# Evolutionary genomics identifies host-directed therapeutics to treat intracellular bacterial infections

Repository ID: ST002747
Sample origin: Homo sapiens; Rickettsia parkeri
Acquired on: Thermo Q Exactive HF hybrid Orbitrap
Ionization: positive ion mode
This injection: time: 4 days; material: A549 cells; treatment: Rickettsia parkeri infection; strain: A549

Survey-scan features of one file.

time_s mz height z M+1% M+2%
634 876.2570 2.3e6 - - -
634 577.5192 8.8e6 1 49 -
634 848.6746 6.8e6 1 58 -
634 874.7059 4.7e6 - - -
634 848.6939 4.4e6 1 66 -
634 301.7984 3.2e6 - - -
634 847.3499 2.5e6 - - -
634 848.6477 2.2e6 - - -
634 1026.8475 2.1e6 1 97 -
634 873.3004 2.1e6 1 88 -
635 1020.8967 3.3e6 - - -
635 228.1051 1.1e6 - - -
635 229.7142 8.6e5 - - -
635 874.8866 5.7e6 1 59 -
635 921.8570 5.5e6 - - -
635 348.2016 4.4e6 - - -
635 935.8753 3.4e6 - - -
635 551.5029 3.2e6 1 45 -
635 850.2261 1.7e6 - - -
635 877.2618 1.3e6 - - -
635 229.7086 1.1e6 - - -
635 341.2436 1.1e6 - - -
635 239.7160 8.0e5 - - -
636 875.7094 2.5e6 - - -
636 1052.8653 1.3e6 - - -
636 1060.9281 1.1e6 - - -
636 1046.9119 1.8e6 1 103 -
636 831.7624 1.7e6 - - -
637 301.7903 6.4e6 - - -
637 300.1447 1.9e6 - - -
637 1053.9306 1.5e6 - - -
637 913.8052 8.8e6 - - -
637 805.7489 1.2e6 - - -
637 875.3348 1.2e6 - - -
637 393.2312 1.2e6 - - -
637 870.7040 1.3e6 - - -
637 236.2183 7.9e5 - - -
638 603.5347 6.6e6 - - -
638 961.8908 4.0e6 - - -
638 601.5196 2.7e6 - - -
638 952.8724 1.0e6 - - -
638 853.7834 9.8e5 - - -
638 236.2125 9.4e5 - - -
638 301.7936 6.5e6 - - -
638 939.8208 5.7e6 - - -
638 982.8225 4.0e6 1 62 -
638 830.7598 2.5e6 - - -
638 868.7765 1.5e6 - - -
639 895.7143 2.6e6 - - -
639 1451.0658 1.2e6 1 84 -
639 624.6406 9.7e5 - - -
639 902.3343 8.9e5 - - -
640 985.8409 2.0e6 - - -
640 938.8161 8.0e6 - - -
640 1477.0814 1.3e6 1 80 -
640 930.7625 8.0e5 - - -
640 810.7556 2.8e6 1 72 -
640 895.7953 2.4e6 - - -
641 906.7558 6.0e6 - - -
641 225.2033 2.9e6 2 27 -
641 225.4540 1.9e6 - - -
641 896.7178 1.4e6 1 60 -
641 1475.0679 9.4e5 - - -
641 681.4845 9.0e5 - - -
641 988.8337 8.7e5 - - -
641 1503.0991 7.6e5 1 131 -
641 956.8616 5.2e6 - - -
641 965.8344 3.2e6 - - -
641 225.4470 2.2e6 - - -
641 956.8127 8.5e5 - - -
642 958.8224 6.5e6 1 59 -
642 225.1962 3.6e6 - - -
642 894.7920 3.4e6 - - -
642 754.7285 1.5e6 1 50 -
642 482.4054 8.7e5 - - -
642 902.2950 7.6e5 - - -
642 488.4061 8.3e5 - - -
643 920.8069 1.4e6 1 79 -
643 864.8378 1.2e6 1 81 -
643 1002.8477 8.1e6 - - -
643 964.8303 4.3e6 - - -
643 301.7862 1.7e6 - - -
643 921.7301 1.7e6 1 76 -
643 956.7752 1.4e6 - - -
643 785.7005 7.6e5 - - -
643 780.7443 1.0e7 1 60 18
643 1034.9112 2.9e6 1 71 -
643 891.8584 1.9e6 - - -
643 369.3518 1.1e6 - - -
643 982.7903 8.3e5 - - -
644 850.8219 1.5e6 1 53 -
644 809.7701 1.5e6 - - -
644 838.7339 9.1e5 - - -
644 932.8069 8.7e6 1 68 -
644 955.7740 2.3e6 - - -
644 991.8477 1.6e6 - - -
644 509.4934 1.6e6 1 54 -
644 911.7459 9.1e5 1 61 -
644 533.4935 7.5e5 - - -
645 876.8370 3.6e6 1 63 -
645 841.7262 1.4e6 1 63 -
645 1060.9262 1.3e6 - - -
645 563.5040 9.6e5 - - -
645 623.5037 8.7e5 - - -
645 538.5393 8.6e5 - - -
645 880.7808 9.0e6 1 64 -
645 535.5089 5.9e6 1 38 -
645 867.7419 3.3e6 - - -
645 890.8547 3.0e6 - - -
645 981.7892 1.4e6 - - -
645 638.6563 1.2e6 - - -
645 547.4726 1.2e6 1 53 -
646 1003.8520 6.9e6 - - -
646 990.8439 2.0e6 - - -
646 789.7341 1.7e6 - - -
646 992.8524 1.3e6 1 62 -
646 922.8702 8.8e5 - - -
646 1061.9297 1.1e6 - - -
646 901.2877 9.6e5 - - -
646 1011.8573 8.8e5 - - -
646 561.5245 4.2e6 1 38 -
646 1028.8632 3.6e6 1 77 -
646 984.8379 3.4e6 - - -
646 868.7420 1.9e6 - - -
646 811.7154 1.8e6 1 73 -
646 878.8463 9.5e5 - - -
646 480.2809 8.2e5 - - -
646 339.2896 7.5e5 - - -
647 894.7579 1.5e6 - - -
647 482.4053 8.6e5 - - -
647 837.7312 1.6e6 - - -
647 815.7484 1.3e6 1 52 -
647 666.6874 9.6e5 - - -
647 589.5197 9.4e5 - - -
647 902.3346 8.1e5 - - -
647 222.1967 7.6e5 - - -
648 985.8408 2.7e6 - - -
648 969.8629 1.3e6 - - -
648 927.7121 8.1e5 - - -
648 834.7833 5.5e6 1 30 -
648 893.7566 3.6e6 - - -
648 902.8509 2.3e6 1 55 14
648 947.7458 1.3e6 1 69 -
648 313.1435 1.1e6 - - -
649 931.7730 9.3e6 1 47 -
649 916.8714 2.2e6 1 65 -
649 231.9509 1.4e6 - - -
649 946.8234 1.2e6 1 66 -
649 329.0052 1.0e6 - - -
649 231.9580 9.3e5 - - -
649 1080.8933 8.9e5 - - -
649 861.8063 7.5e5 - - -
649 1036.9265 5.6e6 - - -
649 231.7001 2.1e6 2 27 -
649 968.8524 1.6e6 - - -
649 502.2934 9.8e5 - - -
649 1017.8652 7.9e5 - - -
650 906.7551 3.7e6 - - -
650 897.8099 1.5e6 - - -
650 231.7074 1.4e6 2 36 -
650 870.7908 1.3e6 1 88 -
650 1022.9111 5.2e6 1 76 34
650 957.7884 3.8e6 1 57 23
650 424.3636 1.1e6 - - -
650 866.7663 7.7e5 - - -
651 1037.9302 3.9e6 1 47 -
651 964.8715 1.2e6 - - -
651 1018.9177 1.6e6 1 69 -
651 770.6811 1.2e6 1 66 -
651 965.8798 1.2e6 - - -
651 929.7394 1.1e6 - - -
651 238.2040 1.0e6 - - -
651 220.6939 9.5e5 - - -
651 612.5563 7.4e5 - - -
652 913.7620 7.8e6 1 72 25
652 887.7465 6.2e6 1 68 25
652 537.5226 3.9e6 1 40 -
652 1048.9273 2.5e6 1 77 -
652 983.8029 1.9e6 1 75 -
652 939.7756 1.5e6 1 81 -
652 227.1975 1.4e6 - - -
652 962.8468 1.2e6 - - -
652 766.5813 1.2e6 - - -
652 227.4485 9.1e5 - - -
652 891.7751 9.1e5 1 80 -
652 1012.8590 8.9e5 - - -
652 478.3895 8.7e5 - - -
652 992.9015 8.3e6 1 70 23
652 966.8881 5.9e6 1 76 33
652 563.5398 5.4e6 1 46 10
652 1054.8773 1.9e6 1 66 -
652 949.8343 1.4e6 - - -
652 938.8548 1.4e6 - - -
652 865.7593 1.3e6 - - -
652 919.7719 1.2e6 - - -
652 227.2043 9.4e5 - - -
652 526.4319 8.9e5 - - -
653 857.7812 4.3e6 - - -
653 1062.9420 2.4e6 1 81 35
653 609.5243 1.9e6 1 30 -
